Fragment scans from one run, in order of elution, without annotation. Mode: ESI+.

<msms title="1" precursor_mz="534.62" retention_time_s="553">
<moz>418.983 475.897 476.979 478.281 488.314 489.451 490.515 497.320 498.315 515.427 516.398 517.386</moz>
<y>4 4 13 4 5 31 11 5 10 100 36 4</y>
</msms>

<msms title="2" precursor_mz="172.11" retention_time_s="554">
<moz>85.910 104.090 115.906 122.909 125.966 128.136 130.095 130.997 140.969 144.062 157.071 161.096 163.034</moz>
<y>5 31 10 3 22 5 12 3 46 22 7 33 100</y>
</msms>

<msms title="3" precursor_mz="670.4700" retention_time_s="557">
<moz>547.539 551.731 552.563 553.787 554.819 557.581 584.723 597.098 609.470 610.408 611.432 612.346 623.323 625.481 626.545 631.485 633.383 634.379 637.543 650.943 651.636 652.378</moz>
<y>23 24 21 43 21 35 20 21 34 24 23 91 48 25 23 24 81 50 41 20 100 61</y>
</msms>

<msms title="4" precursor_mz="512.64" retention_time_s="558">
<moz>365.336 396.294 420.257 426.797 437.674 438.370 448.847 449.474 451.509 452.453 453.929 454.979 465.531 475.762 477.017 479.365 480.400 493.469 494.414 495.283 498.603 502.793</moz>
<y>8 14 9 9 8 13 13 8 9 9 8 19 9 27 16 12 9 100 48 8 50 10</y>
</msms>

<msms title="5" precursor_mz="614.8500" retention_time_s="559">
<moz>452.461 496.041 497.944 498.881 528.775 532.648 554.496 555.795 556.602 557.614 565.655 568.062 570.466 576.360 577.647 578.457 579.227 582.277 583.157 583.758 595.885 596.562</moz>
<y>15 18 27 25 17 14 33 23 48 14 29 17 19 100 33 74 14 28 24 27 16 65</y>
</msms>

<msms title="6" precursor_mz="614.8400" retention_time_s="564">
<moz>495.994 497.848 498.872 528.686 532.284 533.548 534.433 554.194 556.083 556.926 565.573 568.513 570.445 576.363 578.343 582.513 583.578 586.147 594.399 596.375 597.591 605.007</moz>
<y>14 27 33 13 13 12 13 25 31 26 34 14 27 100 81 29 53 14 12 80 15 25</y>
</msms>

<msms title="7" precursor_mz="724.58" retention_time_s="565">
<moz>601.054 603.692 604.641 605.809 606.855 607.924 608.786 625.569 638.744 663.566 664.617 665.654 666.626 677.469 679.559 685.707 686.856 687.755 691.590 695.129 705.587 706.543</moz>
<y>17 17 17 28 37 39 34 24 26 20 31 39 44 37 23 23 30 98 21 17 100 47</y>
</msms>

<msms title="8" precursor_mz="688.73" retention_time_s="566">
<moz>344.291 505.480 515.947 516.614 569.667 571.770 572.647 602.637 627.668 628.580 629.408 630.159 630.977 642.405 643.655 644.626 649.936 651.334 652.260 655.439 669.622 670.555</moz>
<y>17 26 22 48 16 28 20 15 15 17 44 22 22 16 21 16 19 46 50 24 95 100</y>
</msms>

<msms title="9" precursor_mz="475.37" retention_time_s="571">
<moz>317.144 352.297 353.301 357.039 358.959 361.293 392.450 399.436 413.441 415.439 416.840 418.117 429.211 430.468 431.364 437.226 438.324 439.120 447.470 456.397 457.352 465.498</moz>
<y>16 13 10 10 21 12 13 10 13 9 55 11 16 10 14 11 17 60 9 100 67 20</y>
</msms>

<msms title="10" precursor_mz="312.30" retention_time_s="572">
<moz>180.106 207.030 222.090 238.257 252.236 254.125 266.201 267.039 268.175 275.067 276.045 280.351 283.281 284.107 288.763 289.789 293.356 294.193 295.267 297.674 301.893 302.732</moz>
<y>5 7 4 4 7 5 100 10 17 19 27 11 35 61 10 6 15 60 7 16 7 25</y>
</msms>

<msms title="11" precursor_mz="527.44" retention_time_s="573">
<moz>347.294 357.317 365.283 381.402 408.821 410.989 437.235 445.408 446.514 447.403 467.337 469.064 480.434 481.219 482.503 489.218 490.317 491.170 495.510 508.561 509.458 517.603</moz>
<y>61 17 100 43 29 40 19 21 17 18 99 41 16 33 16 22 31 83 23 77 98 29</y>
</msms>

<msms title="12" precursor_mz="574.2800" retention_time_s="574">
<moz>385.309 386.407 412.373 429.366 453.443 513.096 515.317 516.116 517.330 527.525 528.534 529.350 535.453 536.481 537.617 541.513 551.865 554.641 555.365 556.337 558.775 564.320</moz>
<y>11 13 13 12 10 7 14 14 9 20 21 18 9 8 25 6 25 12 100 10 7 8</y>
</msms>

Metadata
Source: Pseudoalteromonas sp. OT59 and Penicillium citrinum
Instrument: LTQ FT
Extract: n-butanol
Treatment: co-culture
Study: Interaction between Pseudoalteromonas sp OT59 and Penicillium citrinum
Repository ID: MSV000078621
